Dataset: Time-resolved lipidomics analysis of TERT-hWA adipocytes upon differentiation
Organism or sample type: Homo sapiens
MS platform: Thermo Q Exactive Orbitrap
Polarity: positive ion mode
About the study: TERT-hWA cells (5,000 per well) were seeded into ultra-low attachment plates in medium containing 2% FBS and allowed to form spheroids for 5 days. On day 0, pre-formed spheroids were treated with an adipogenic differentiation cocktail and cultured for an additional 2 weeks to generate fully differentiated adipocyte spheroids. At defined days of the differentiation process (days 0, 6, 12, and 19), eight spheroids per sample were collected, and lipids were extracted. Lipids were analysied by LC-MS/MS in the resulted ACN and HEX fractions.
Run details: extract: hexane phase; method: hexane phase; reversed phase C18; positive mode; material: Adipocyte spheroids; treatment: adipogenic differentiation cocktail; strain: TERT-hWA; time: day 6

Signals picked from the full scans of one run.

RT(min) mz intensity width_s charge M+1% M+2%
18.64 832.740 1.4e6 19 1 58 18
18.64 837.696 9.2e5 19 1 57 20
18.64 853.669 2.8e5 19 1 60 20
18.68 894.756 1.4e6 13 1 64 -
18.68 899.711 1.1e6 13 1 61 -
18.68 915.685 4.9e5 13 1 64 -
18.68 982.730 4.2e5 13 1 72 29
18.77 806.725 1.1e6 19 1 59 16
18.77 811.680 7.2e5 19 1 56 16
18.86 1072.741 2.0e6 13 1 80 31
18.86 1077.696 6.9e5 13 1 76 33
18.86 1100.772 4.2e5 13 1 77 31
18.86 1093.670 3.4e5 13 1 85 41
18.86 858.755 3.4e5 51 1 56 -
18.91 922.786 1.3e6 38 - - -
18.91 927.742 9.1e5 19 1 61 22
18.91 943.716 3.6e5 19 1 61 30
18.95 731.598 4.2e5 16 1 62 -
19.04 901.726 1.9e6 19 1 65 22
19.04 917.700 6.2e5 19 1 65 82
19.04 1128.803 2.7e5 16 1 78 -
19.08 896.770 4.1e6 19 1 62 -
19.08 875.711 1.2e6 51 1 58 -
19.08 891.685 3.5e5 51 1 63 -
19.13 846.755 5.8e7 16 1 59 19
19.13 851.710 1.8e7 16 1 59 17
19.13 867.684 3.9e6 16 1 62 21
19.13 870.754 3.2e6 19 1 63 -
19.13 1130.817 9.6e5 14 1 81 34
19.13 930.848 8.0e5 16 1 66 22
19.13 916.833 4.0e5 19 1 75 -
19.13 902.816 3.5e5 24 1 70 -
19.13 888.803 3.1e5 16 1 58 -
19.18 874.784 5.0e6 22 1 62 20
19.18 846.670 3.8e5 16 1 53 -
19.18 846.687 2.7e5 19 1 66 -
19.27 923.789 8.1e5 38 - - -
19.27 884.771 2.9e5 33 1 74 -
19.31 820.740 8.9e7 16 1 55 17
19.31 825.694 1.9e7 19 1 55 17
19.31 872.770 8.2e6 24 1 62 -
19.31 849.770 4.2e6 22 1 33 6
19.31 841.668 3.8e6 22 1 55 22
19.31 904.832 1.1e6 16 1 60 22
19.31 890.818 6.0e5 16 1 67 26
19.31 893.688 5.6e5 11 1 54 -
19.31 877.798 3.5e5 25 - - -
19.31 549.488 3.3e5 14 1 41 -
19.31 547.472 2.6e5 22 - - -
19.40 877.726 2.1e6 41 1 60 -
19.45 794.725 1.1e7 16 1 56 15
19.49 799.680 3.8e6 16 1 51 15
19.49 815.654 8.5e5 19 1 52 19
19.49 893.701 5.0e5 38 - - -
19.54 948.803 5.0e5 19 1 69 -
19.58 768.709 6.7e5 16 1 58 16
19.58 773.665 3.2e5 16 1 49 -
19.67 860.771 2.2e6 19 1 61 20
19.67 865.727 1.2e6 19 1 59 18
19.67 881.701 3.0e5 22 1 64 27
19.72 927.743 4.6e5 16 1 63 -
19.81 834.756 2.7e6 19 1 55 18
19.81 839.711 1.6e6 19 1 60 17
19.81 903.742 1.4e6 32 1 61 -
19.81 919.717 4.4e5 32 1 64 -
19.81 855.686 3.8e5 19 1 65 23
19.86 430.914 1.1e6 961 - - -
19.86 498.902 6.7e5 956 - - -
19.90 955.774 5.9e5 19 1 67 24
19.90 886.787 4.1e5 51 1 64 -
19.90 569.434 3.8e5 40 1 35 -
19.90 429.241 2.8e5 46 1 28 -
19.94 950.818 9.4e5 19 1 64 -
19.99 808.740 7.2e5 19 1 53 -
19.99 813.696 4.2e5 16 1 57 16
20.03 929.758 1.4e6 21 1 65 23
20.03 945.732 4.6e5 21 1 67 78
20.08 924.802 3.0e6 19 1 66 -
20.17 874.786 3.9e7 19 1 61 20
20.17 879.741 1.3e7 16 1 61 20
20.17 895.715 3.1e6 19 1 57 23
20.17 902.814 2.9e6 27 1 60 -
20.17 958.880 5.5e5 19 1 64 21
20.17 944.864 3.0e5 19 1 64 -
20.17 930.846 2.9e5 21 1 57 -
20.21 898.786 2.3e6 24 1 63 -
20.30 853.725 1.6e7 16 1 61 18
20.30 869.699 3.2e6 16 1 56 25
20.30 905.757 1.3e6 41 1 58 -
20.30 904.827 5.9e5 27 1 57 -
20.34 848.771 9.0e7 16 1 60 18
20.34 900.801 6.5e6 24 1 64 -
20.34 877.801 3.4e6 22 1 31 7
20.34 932.864 9.9e5 16 1 64 22
20.34 918.849 5.1e5 19 1 76 22
20.34 921.716 5.0e5 22 - - -
20.34 575.504 2.6e5 24 1 40 -
20.39 354.286 4.9e5 460 - - -
20.39 848.837 4.4e5 14 1 59 -
20.39 549.488 2.7e5 27 1 40 -
20.44 829.799 9.2e7 14 1 55 17
20.44 834.754 1.4e7 16 1 56 17
20.44 828.793 6.0e6 14 - - -
20.44 857.829 4.4e6 14 1 55 18
20.44 913.892 9.7e5 14 1 63 22
20.44 833.748 9.1e5 19 - - -
20.44 570.547 7.1e5 14 1 39 -
20.44 902.743 5.3e5 16 - - -
20.44 899.876 5.2e5 16 1 74 23
20.44 843.814 5.0e5 16 1 51 -
20.44 885.860 4.4e5 16 1 59 -
20.44 523.472 2.8e5 14 - - -
20.44 871.846 2.7e5 16 1 61 -
20.44 856.823 2.6e5 16 - - -
20.48 850.729 2.1e6 19 1 59 20
20.53 822.756 3.0e7 14 1 57 17
20.53 906.850 3.6e5 19 1 67 -
20.57 827.711 6.6e6 19 1 56 20
20.57 843.684 1.2e6 19 1 58 21
20.57 730.584 3.4e5 19 1 48 -
20.66 888.802 2.0e6 19 1 64 25
20.66 952.833 6.2e5 24 1 74 -
20.71 796.740 2.3e6 14 1 51 16
20.71 893.758 7.3e5 22 1 66 21
20.75 801.696 8.6e5 16 1 57 15
20.80 926.818 1.5e6 38 1 63 -
20.84 862.787 2.4e6 19 1 58 20
20.84 867.743 1.3e6 19 1 60 19
20.84 931.774 7.2e5 21 1 69 -
20.89 566.890 4.5e5 1020 - - -
20.89 883.717 3.1e5 19 1 56 22
21.02 841.727 5.1e5 19 1 62 18
21.07 837.775 6.3e5 22 1 31 -
21.16 907.773 8.4e6 19 1 62 20
21.16 923.747 2.1e6 19 1 64 27
21.16 986.913 2.8e5 19 1 62 23
21.20 902.818 2.0e7 19 1 64 23
21.20 930.848 1.2e6 22 1 67 26
21.20 634.877 3.0e5 919 - - -
21.25 362.927 1.2e6 1026 - - -
21.25 933.789 3.7e5 45 1 58 -
21.29 928.833 9.8e5 43 1 61 -
21.29 810.755 3.1e5 40 1 56 -
21.34 876.803 3.3e7 19 1 61 20
21.34 881.758 1.2e7 19 1 61 19
21.34 905.832 1.4e6 27 1 31 7
21.34 960.896 4.3e5 19 1 67 27
21.38 897.731 2.6e6 19 1 59 23
21.51 954.849 4.6e5 29 1 64 -
21.56 850.787 1.7e7 16 1 59 18
21.56 855.742 7.0e6 19 1 59 17
21.56 871.716 1.6e6 19 1 58 23
21.60 916.834 5.3e5 21 1 66 -
21.74 864.803 4.7e5 46 - - -
21.83 824.772 2.6e6 16 1 57 16
21.83 829.728 1.5e6 16 1 52 16
21.83 890.818 7.8e5 46 1 63 25
21.83 556.861 3.7e5 1125 - - -
21.83 845.702 3.2e5 19 1 54 -
21.87 895.774 4.4e5 32 1 57 20
22.05 429.241 3.1e5 100 1 30 -
22.05 255.059 3.0e5 57 - - -
22.10 930.850 1.5e6 30 1 64 23
22.10 935.806 8.5e5 16 1 65 25
22.10 569.434 4.7e5 46 1 35 -
22.10 865.806 2.8e5 46 1 34 -
22.24 956.866 3.3e5 30 1 62 -
22.28 410.857 2.9e5 439 - - -
22.33 419.316 7.0e5 650 1 35 -
22.33 488.873 5.0e5 966 - - -
22.33 283.264 4.2e5 1195 1 24 25
22.33 447.348 3.3e5 723 1 44 -
22.33 696.608 3.0e5 27 1 41 -
22.33 703.710 2.7e5 22 1 46 -
22.37 369.352 8.8e7 16 1 29 4
22.37 675.679 1.8e7 16 1 50 12
22.37 391.285 7.6e6 728 1 26 4
22.37 904.834 6.6e6 19 1 63 23
22.37 680.634 2.3e6 24 1 51 12
22.37 1026.997 1.7e6 16 1 80 35
22.37 674.673 1.1e6 16 - - -
22.37 909.789 1.1e6 30 1 59 22
22.37 420.886 7.5e5 969 - - -
22.37 386.379 7.3e5 16 1 28 -
22.37 371.316 7.3e5 839 1 25 -
22.37 251.047 3.2e5 847 - - -
22.37 838.787 3.1e5 19 1 59 -
22.37 378.249 2.6e5 876 1 20 -
22.42 312.363 6.2e5 1314 - - -
22.42 361.223 3.1e5 828 1 20 -
22.46 624.848 2.8e5 951 - - -
22.59 878.818 3.3e6 16 1 58 19
22.59 883.774 1.2e6 19 1 56 18
22.86 852.803 6.8e5 19 1 57 19
22.86 857.759 3.3e5 19 1 61 -
22.95 958.882 5.0e5 22 1 67 22
22.95 963.837 3.2e5 19 1 60 21
23.09 429.241 3.0e5 262 - - -
23.27 932.866 3.9e5 25 1 64 25
23.54 906.851 3.2e5 19 1 60 22
